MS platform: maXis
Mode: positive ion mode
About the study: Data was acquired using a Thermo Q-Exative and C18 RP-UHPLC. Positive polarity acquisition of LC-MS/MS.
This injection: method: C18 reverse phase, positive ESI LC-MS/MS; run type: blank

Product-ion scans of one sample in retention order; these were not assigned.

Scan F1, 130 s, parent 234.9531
Strong [>30%] at m/z 198.933, 202.079, 216.941, 234.953.
Medium [10-30%] at m/z 82.907, 98.988, 100.992, 116.995, 124.973, 134.942, 138.971, 149.914, 158.995, 165.001, 168.927, 174.985, 179.081, 181.031, 182.935, 185.095, 191.943, 200.926, 203.085, 204.953, 206.100, 212.935, 215.965, 218.940.

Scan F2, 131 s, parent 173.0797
Strong [>30%] at m/z 90.907, 116.930, 119.053, 120.956, 125.937, 129.932, 132.007, 133.980, 134.945, 138.956, 156.969, 170.968.
Medium [10-30%] at m/z 84.963, 91.042, 124.993, 128.962, 138.927, 142.984, 152.951, 154.940, 158.972, 161.032, 165.019.

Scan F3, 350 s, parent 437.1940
Strong [>30%] at m/z 437.193.
Medium [10-30%] at m/z 130.959, 149.061, 163.011, 212.917, 261.057, 281.895, 291.888, 293.906, 297.907, 299.952, 314.368, 315.048, 323.365, 323.881, 328.877, 328.970, 329.872, 341.248, 354.907, 356.767, 359.250, 367.869, 369.021, 372.110, 380.195, 394.834, 400.837.

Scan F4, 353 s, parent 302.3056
Strong [>30%] at m/z 302.304.
Medium [10-30%] at m/z 106.088, 284.295.
Weak [<10%] at m/z 88.077, 102.095, 107.052, 107.091, 117.072, 147.121, 157.106, 166.930, 193.945, 195.960, 197.122, 202.897, 212.929, 213.062, 223.107, 223.951, 232.926, 240.924, 247.948, 256.112, 263.920, 266.900, 268.920, 269.918, 286.160.

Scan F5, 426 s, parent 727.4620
Strong [>30%] at m/z 727.458.
Weak [<10%] at m/z 140.087, 310.908, 360.411, 384.060, 413.261, 422.114, 423.160, 432.353, 433.817, 438.827, 447.236, 453.293, 455.144, 465.011, 488.567, 492.820, 514.750, 536.009, 558.282, 588.521, 591.892, 604.744, 616.035, 633.565, 641.823, 668.063, 705.713.

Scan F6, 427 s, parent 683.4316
Strong [>30%] at m/z 683.432.
Weak [<10%] at m/z 129.104, 139.042, 168.986, 177.009, 225.044, 233.074, 259.114, 262.933, 301.133, 331.180, 357.244, 371.212, 381.230, 425.166, 428.838, 435.214, 444.293, 447.185, 474.868, 480.990, 482.875, 488.224, 499.276, 552.907, 606.799, 612.237, 631.036.

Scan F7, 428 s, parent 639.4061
Strong [>30%] at m/z 639.409.
Weak [<10%] at m/z 136.097, 169.081, 171.064, 207.095, 228.135, 245.079, 282.853, 301.182, 339.222, 340.833, 357.227, 359.200, 362.834, 362.879, 365.273, 375.239, 376.312, 409.419, 435.828, 460.847, 484.966, 491.965, 513.284, 524.451, 524.797, 553.300, 582.182.

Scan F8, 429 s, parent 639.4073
Strong [>30%] at m/z 639.408.
Weak [<10%] at m/z 111.048, 112.055, 142.058, 159.012, 172.069, 173.135, 188.068, 191.109, 203.063, 207.143, 245.098, 273.024, 355.836, 357.224, 360.999, 394.813, 412.816, 419.231, 428.834, 429.349, 468.800, 496.273, 502.466, 512.452, 513.262, 599.354, 626.455.

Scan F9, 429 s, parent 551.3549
Strong [>30%] at m/z 551.355.
Weak [<10%] at m/z 155.069, 156.081, 218.079, 221.134, 272.183, 273.137, 278.908, 289.086, 324.399, 326.214, 334.135, 338.870, 340.972, 345.236, 354.794, 370.879, 374.394, 383.901, 396.874, 412.873, 426.015, 445.455, 445.522, 465.253, 467.256, 504.902, 506.216.

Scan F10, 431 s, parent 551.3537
Strong [>30%] at m/z 551.356.
Medium [10-30%] at m/z 345.240.
Weak [<10%] at m/z 107.052, 127.039, 164.932, 174.088, 181.050, 217.076, 239.097, 240.914, 260.120, 264.072, 287.148, 298.874, 301.146, 313.888, 315.192, 322.887, 339.221, 342.932, 346.241, 352.865, 364.278, 376.162, 419.381, 437.003, 454.780, 475.941.

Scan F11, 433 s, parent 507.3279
Strong [>30%] at m/z 507.326.
Medium [10-30%] at m/z 240.141, 259.107, 315.355, 331.376, 331.882, 349.181, 402.190.
Weak [<10%] at m/z 155.075, 156.076, 158.965, 171.062, 199.103, 202.028, 207.020, 227.188, 232.104, 245.085, 270.919, 277.185, 278.899, 281.975, 301.175, 329.215, 386.898, 413.839, 459.327, 482.805.

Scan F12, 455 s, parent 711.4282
Strong [>30%] at m/z 711.429.
Medium [10-30%] at m/z 257.029, 379.172, 387.849, 388.178, 421.780, 436.830, 460.296, 460.846, 474.911, 526.266, 549.790, 558.861.
Weak [<10%] at m/z 137.061, 322.213, 395.826, 398.845, 404.827, 456.661, 476.828, 487.926, 512.781, 595.157, 604.124, 634.768, 635.143, 702.791, 708.872.

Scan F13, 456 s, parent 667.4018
Strong [>30%] at m/z 667.400.
Medium [10-30%] at m/z 194.943, 318.179, 484.976, 511.728, 536.774, 664.485.
Weak [<10%] at m/z 142.953, 155.037, 158.024, 168.075, 227.092, 271.165, 297.231, 326.221, 339.215, 339.257, 343.212, 429.691, 430.842, 469.786, 573.257, 579.720, 581.358, 582.307, 582.730, 605.791, 628.736.

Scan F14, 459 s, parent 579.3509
Strong [>30%] at m/z 579.346.
Medium [10-30%] at m/z 301.145.
Weak [<10%] at m/z 113.057, 143.036, 183.059, 259.226, 272.951, 286.859, 291.908, 298.280, 304.190, 311.125, 321.238, 325.209, 326.213, 331.142, 343.882, 366.855, 368.860, 387.191, 400.935, 428.883, 463.357, 488.931, 493.250, 518.766, 563.323, 577.304.

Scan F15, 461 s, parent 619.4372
Strong [>30%] at m/z 477.993, 619.438.
Medium [10-30%] at m/z 125.999, 279.230, 311.252, 344.882, 393.975, 413.971, 455.978, 461.003, 475.990, 539.998.
Weak [<10%] at m/z 127.151, 145.102, 164.932, 289.951, 292.924, 322.326, 329.962, 350.263, 366.874, 370.829, 404.426, 415.969, 463.807, 506.488, 520.815, 604.719.

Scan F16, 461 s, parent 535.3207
Strong [>30%] at m/z 532.384, 535.325.
Medium [10-30%] at m/z 285.176, 422.914.
Weak [<10%] at m/z 100.884, 145.066, 155.028, 223.062, 228.099, 247.122, 270.912, 271.109, 286.115, 287.198, 303.192, 304.186, 320.227, 335.903, 336.932, 352.823, 354.843, 366.988, 385.854, 389.848, 465.187, 470.277, 483.216, 533.357.

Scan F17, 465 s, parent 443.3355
Strong [>30%] at m/z 443.335.
Medium [10-30%] at m/z 84.963, 193.950, 299.910.
Weak [<10%] at m/z 109.106, 119.077, 142.986, 175.034, 183.067, 188.912, 200.007, 206.080, 267.780, 268.940, 285.161, 302.874, 306.111, 321.901, 322.315, 324.912, 327.155, 339.234, 353.261, 354.719, 364.904, 377.265, 383.250, 400.872.

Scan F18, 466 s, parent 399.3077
Strong [>30%] at m/z 399.308.
Medium [10-30%] at m/z 109.100, 131.043, 140.072, 176.822, 194.918, 285.262, 379.315, 397.219.
Weak [<10%] at m/z 115.074, 135.002, 172.136, 218.961, 267.166, 287.152, 303.177, 310.870, 311.185, 313.888, 325.195, 343.237, 351.149, 355.203, 356.219, 358.161, 358.236, 381.303, 397.159.

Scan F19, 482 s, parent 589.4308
Strong [>30%] at m/z 589.430.
Medium [10-30%] at m/z 301.143.
Weak [<10%] at m/z 132.991, 148.935, 167.933, 168.119, 191.110, 200.953, 211.094, 230.071, 293.207, 295.195, 305.927, 317.254, 318.179, 319.254, 319.879, 320.199, 333.271, 348.194, 359.344, 392.191, 438.830, 482.806, 509.814, 536.996, 537.839, 587.440.

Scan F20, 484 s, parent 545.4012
Strong [>30%] at m/z 545.404.
Medium [10-30%] at m/z 164.927.
Weak [<10%] at m/z 90.977, 184.185, 269.067, 273.218, 278.899, 279.902, 322.334, 338.843, 342.980, 343.238, 344.181, 357.131, 362.819, 373.361, 373.956, 389.209, 404.870, 417.300, 429.852, 431.073, 436.846, 442.005, 484.651, 504.255, 511.341, 542.533.

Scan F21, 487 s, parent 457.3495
Strong [>30%] at m/z 457.351.
Medium [10-30%] at m/z 269.184, 289.059.
Weak [<10%] at m/z 128.957, 178.991, 191.112, 201.972, 215.174, 228.205, 231.120, 251.059, 255.063, 283.261, 297.268, 301.188, 311.161, 323.251, 325.219, 327.213, 340.848, 345.240, 353.246, 369.250, 391.852, 416.261, 436.160, 442.481, 454.534.

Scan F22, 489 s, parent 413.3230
Strong [>30%] at m/z 413.323.
Medium [10-30%] at m/z 47.965, 109.102, 175.008, 181.090, 188.093, 202.935, 217.097, 220.942, 222.908, 240.933, 242.912, 244.886, 247.162, 247.203, 263.229, 278.897, 285.205, 311.231, 329.847, 331.209, 338.872, 339.227, 341.229, 342.847, 345.214, 353.234, 395.196.

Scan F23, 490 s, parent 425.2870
Strong [>30%] at m/z 425.286.
Medium [10-30%] at m/z 125.035, 133.053, 200.930, 255.167, 269.243, 291.219, 342.831, 343.845, 360.856.
Weak [<10%] at m/z 123.117, 134.020, 155.039, 175.900, 191.117, 213.096, 220.936, 228.818, 240.924, 241.916, 245.188, 248.129, 309.280, 319.186, 325.320, 339.231, 355.206, 393.345.

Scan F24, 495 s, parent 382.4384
Strong [>30%] at m/z 382.440.
Medium [10-30%] at m/z 214.255.
Weak [<10%] at m/z 120.985, 127.097, 130.084, 139.079, 145.112, 149.102, 151.148, 154.041, 171.923, 177.015, 196.071, 209.131, 212.235, 215.253, 222.902, 253.171, 271.125, 285.125, 324.328, 331.211, 333.819, 337.308, 339.183, 342.188, 347.278, 373.222.

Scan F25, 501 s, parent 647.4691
Strong [>30%] at m/z 647.473.
Medium [10-30%] at m/z 192.026, 329.172.
Weak [<10%] at m/z 158.967, 163.006, 178.006, 199.154, 205.112, 255.054, 278.189, 311.200, 315.182, 327.237, 330.880, 332.916, 350.275, 361.847, 365.136, 368.918, 374.252, 377.239, 398.877, 444.956, 455.179, 547.280, 556.011, 591.359, 645.430.

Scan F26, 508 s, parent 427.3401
Strong [>30%] at m/z 427.338.
Weak [<10%] at m/z 111.898, 127.041, 133.067, 156.150, 176.832, 189.089, 234.917, 239.048, 245.195, 279.085, 285.145, 289.160, 294.939, 301.133, 302.895, 314.205, 315.189, 323.852, 324.330, 325.217, 334.143, 337.173, 360.856, 371.251, 385.152, 424.482, 425.216.

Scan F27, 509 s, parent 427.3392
Strong [>30%] at m/z 427.340.
Medium [10-30%] at m/z 106.069, 146.873, 159.000, 161.092, 164.930, 174.096, 183.115, 187.156, 199.081, 226.957, 227.179, 246.026, 246.991, 291.117, 295.188, 311.150, 318.125, 324.329, 327.227, 369.189, 377.771, 407.069, 416.959, 421.681, 425.285, 425.311, 425.486.

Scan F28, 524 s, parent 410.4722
Strong [>30%] at m/z 410.471.
Medium [10-30%] at m/z 242.283.
Weak [<10%] at m/z 123.086, 136.060, 171.114, 182.997, 184.892, 207.141, 209.091, 212.244, 219.882, 222.907, 240.918, 243.287, 259.053, 270.324, 273.155, 298.153, 304.243, 305.207, 307.106, 328.235, 339.220, 346.160, 349.315, 361.873, 367.182, 378.251.

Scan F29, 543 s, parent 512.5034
Strong [>30%] at m/z 256.264, 283.264, 512.502.
Medium [10-30%] at m/z 228.231, 284.269, 311.295, 327.221.
Weak [<10%] at m/z 82.945, 85.110, 86.883, 88.079, 97.103, 101.076, 102.092, 122.846, 195.148, 208.783, 229.106, 230.247, 232.077, 239.153, 257.270, 262.871, 283.131, 291.117, 345.236, 464.516, 473.274.

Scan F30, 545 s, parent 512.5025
Strong [>30%] at m/z 256.263, 257.265, 283.264, 512.502.
Medium [10-30%] at m/z 228.233, 274.277, 284.266, 311.343.
Weak [<10%] at m/z 102.093, 119.088, 131.035, 162.904, 184.887, 185.130, 198.055, 217.278, 218.937, 229.237, 256.317, 275.271, 311.292, 315.337, 327.223, 345.199, 374.236, 397.313, 433.180, 434.426.

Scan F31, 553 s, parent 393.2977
Strong [>30%] at m/z 149.025, 393.299.
Medium [10-30%] at m/z 150.028, 303.229.
Weak [<10%] at m/z 121.101, 134.096, 141.959, 156.981, 167.030, 169.040, 186.070, 191.033, 206.214, 217.082, 221.081, 239.067, 255.061, 272.125, 291.080, 318.175, 349.239, 350.204, 355.210, 362.145, 371.155, 379.314, 391.194, 391.288.

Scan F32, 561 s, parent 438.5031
Strong [>30%] at m/z 438.506.
Medium [10-30%] at m/z 148.087, 162.907, 165.078, 184.892, 242.284, 296.163, 302.145, 374.256, 393.164.
Weak [<10%] at m/z 91.055, 125.095, 150.031, 176.075, 185.886, 186.222, 191.027, 214.254, 220.210, 222.802, 229.007, 239.095, 240.918, 301.203, 325.199, 327.220, 436.227, 436.295.

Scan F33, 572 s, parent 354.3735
Strong [>30%] at m/z 284.296, 354.373.
Medium [10-30%] at m/z 107.060, 107.101, 116.111, 119.950, 147.084, 148.089, 154.132, 158.152, 161.042, 162.916, 163.147, 172.059, 216.102, 229.112, 230.143, 283.258, 293.217.
Weak [<10%] at m/z 88.079, 102.094, 137.010, 151.111, 179.201, 200.047, 221.110, 232.798, 270.010.

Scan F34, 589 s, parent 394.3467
Strong [>30%] at m/z 394.347.
Medium [10-30%] at m/z 134.097.
Weak [<10%] at m/z 59.073, 115.057, 133.088, 135.100, 158.966, 163.117, 164.083, 167.148, 189.127, 191.109, 203.123, 218.079, 226.265, 239.054, 251.220, 255.027, 259.757, 319.317, 322.254, 323.258, 324.270, 347.226, 356.965, 359.211, 369.269, 379.308.

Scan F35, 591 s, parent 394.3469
Strong [>30%] at m/z 394.347.
Medium [10-30%] at m/z 134.099.
Weak [<10%] at m/z 106.068, 107.073, 133.093, 135.101, 148.111, 158.964, 308.237, 322.254, 323.261, 324.263, 325.275, 355.246, 379.314.

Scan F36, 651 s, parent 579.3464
Strong [>30%] at m/z 579.340.
Medium [10-30%] at m/z 69.944, 120.092, 156.033, 156.985, 184.071, 201.102, 206.997, 233.140, 272.993, 325.222, 327.221, 373.226, 397.086, 460.754, 493.304.
Weak [<10%] at m/z 163.002, 184.886, 195.006, 203.062, 262.861, 270.244, 311.131, 315.205, 328.224, 353.162, 365.252, 448.913.

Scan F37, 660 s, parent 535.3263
Strong [>30%] at m/z 535.324.
Medium [10-30%] at m/z 140.035, 163.001, 175.009, 199.089, 211.093, 217.006, 217.081, 226.960, 229.094, 232.986, 240.110, 264.272, 278.185, 289.106, 311.035, 314.230, 354.980, 357.161, 378.166, 386.437, 400.912, 401.159, 402.262, 404.938, 409.188, 445.312.
Weak [<10%] at m/z 311.073.

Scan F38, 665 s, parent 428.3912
Strong [>30%] at m/z 428.387.
Medium [10-30%] at m/z 90.978, 148.044, 158.969, 190.905, 191.036, 313.143, 345.152, 409.307, 426.303.
Weak [<10%] at m/z 107.089, 158.988, 184.029, 184.977, 211.036, 218.994, 223.039, 234.083, 242.154, 248.155, 255.064, 295.087, 313.875, 315.197, 352.997, 358.139, 361.201, 383.298.

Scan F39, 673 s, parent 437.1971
Strong [>30%] at m/z 163.000, 437.193.
Medium [10-30%] at m/z 158.971, 171.120, 176.987, 189.099, 197.121, 203.062, 215.986, 224.849, 232.093, 235.019, 255.062, 267.161, 299.162, 301.149, 303.117, 309.143, 325.206, 327.224, 333.030, 343.954, 369.244, 370.070, 373.236, 434.363, 435.251, 435.320.

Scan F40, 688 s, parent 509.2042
Strong [>30%] at m/z 325.211, 327.223.
Medium [10-30%] at m/z 109.101, 148.983, 155.068, 177.112, 184.889, 184.981, 213.009, 220.994, 223.127, 242.288, 243.090, 283.950, 284.868, 301.204, 322.993, 339.006, 341.963, 343.226, 357.103, 373.225, 407.348, 423.105, 460.382, 463.356, 489.087, 507.324.

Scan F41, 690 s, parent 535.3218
Strong [>30%] at m/z 535.324.
Medium [10-30%] at m/z 162.999, 301.209.
Weak [<10%] at m/z 54.031, 135.002, 144.918, 155.036, 161.004, 193.989, 205.048, 209.974, 225.014, 226.067, 232.097, 244.926, 253.152, 255.059, 261.056, 264.763, 264.990, 269.008, 323.015, 341.824, 364.065, 396.216, 401.185, 469.393, 506.242.

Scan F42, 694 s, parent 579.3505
Strong [>30%] at m/z 579.355.
Medium [10-30%] at m/z 158.968, 184.031, 199.003, 221.005, 275.121, 327.231.
Weak [<10%] at m/z 107.967, 155.089, 177.097, 236.948, 254.949, 267.061, 314.223, 319.158, 328.227, 343.183, 343.223, 359.031, 366.053, 399.135, 409.174, 413.141, 430.314, 463.218, 475.318, 511.225, 576.407.

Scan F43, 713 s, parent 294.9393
Strong [>30%] at m/z 115.966, 117.962, 133.979.
Medium [10-30%] at m/z 119.962, 139.132, 158.965, 231.950, 247.976.
Weak [<10%] at m/z 82.912, 90.979, 100.960, 116.968, 120.967, 148.966, 151.023, 179.110, 193.123, 211.943, 226.887, 229.962, 234.143, 236.109, 237.133, 241.124, 254.289, 267.133, 293.196, 293.233.

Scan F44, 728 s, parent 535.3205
Strong [>30%] at m/z 535.322.
Medium [10-30%] at m/z 90.979, 183.062, 191.032, 193.010, 196.890, 213.038, 216.022, 233.079, 234.088, 255.064, 271.116, 301.206, 329.207, 354.138, 533.438.
Weak [<10%] at m/z 136.003, 157.023, 184.983, 191.004, 217.061, 225.040, 242.016, 329.167, 364.155, 410.202, 415.072, 416.263.

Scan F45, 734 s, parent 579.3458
Strong [>30%] at m/z 579.348.
Medium [10-30%] at m/z 184.890, 233.984, 243.081, 255.055, 275.132, 325.172, 327.232, 343.222, 367.284, 374.158, 384.784, 463.959, 493.237, 494.271.
Weak [<10%] at m/z 47.983, 117.074, 169.048, 172.076, 184.981, 220.994, 249.034, 252.964, 287.162, 329.221, 373.236, 549.446, 552.194.

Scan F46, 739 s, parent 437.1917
Strong [>30%] at m/z 437.191.
Medium [10-30%] at m/z 153.023, 167.034, 170.998, 177.008, 197.057, 203.068, 207.071, 231.092, 234.079, 235.016, 273.101, 277.326, 283.082, 303.121, 371.224, 435.329.
Weak [<10%] at m/z 158.966, 159.044, 163.001, 265.105, 267.100, 280.110, 301.128, 303.146, 304.040, 389.151, 391.198.

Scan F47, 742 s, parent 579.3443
Strong [>30%] at m/z 579.347.
Medium [10-30%] at m/z 90.983, 141.052, 203.023, 204.078, 214.127, 255.062, 327.225, 328.230, 339.181, 345.206, 373.235, 438.207, 441.020, 441.220, 493.242, 515.283, 577.339.
Weak [<10%] at m/z 206.985, 211.028, 285.983, 301.121, 303.184, 319.223, 341.213, 456.789, 457.158, 576.418.

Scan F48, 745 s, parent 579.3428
Strong [>30%] at m/z 579.345.
Medium [10-30%] at m/z 119.089, 244.098, 247.075, 249.033, 280.020, 287.117, 305.977, 327.221, 331.004, 395.214.
Weak [<10%] at m/z 158.964, 172.034, 226.031, 227.033, 243.028, 278.193, 284.291, 284.807, 299.196, 300.197, 328.231, 357.193, 365.225, 373.077, 510.947, 533.165, 539.223.

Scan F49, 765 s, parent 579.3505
Strong [>30%] at m/z 579.351.
Medium [10-30%] at m/z 90.977, 133.999, 174.942, 179.017, 209.042, 221.016, 225.044, 253.060, 255.063, 277.142, 285.172, 300.964, 323.198, 327.228, 373.222, 494.252, 577.286.
Weak [<10%] at m/z 107.967, 169.086, 190.901, 241.060, 273.027, 278.185, 342.200, 344.225, 372.228, 443.314.

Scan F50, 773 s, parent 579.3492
Strong [>30%] at m/z 579.351.
Medium [10-30%] at m/z 170.971, 205.000, 221.010, 233.068, 278.209, 287.132, 319.154, 325.087, 327.226, 333.010, 373.242, 421.195, 443.234.
Weak [<10%] at m/z 107.971, 162.070, 177.015, 184.903, 211.079, 255.064, 277.139, 292.690, 343.215, 385.066, 415.195, 434.257, 493.236, 515.057.

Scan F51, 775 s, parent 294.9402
Strong [>30%] at m/z 115.965.
Medium [10-30%] at m/z 90.981, 98.966, 117.963, 125.090, 133.977, 135.970, 158.966, 172.090, 211.946.
Weak [<10%] at m/z 52.947, 119.961, 121.953, 126.965, 130.952, 137.100, 159.964, 160.991, 191.082, 193.099, 206.109, 210.147, 213.948, 227.032, 247.966, 254.133, 254.283, 293.129.
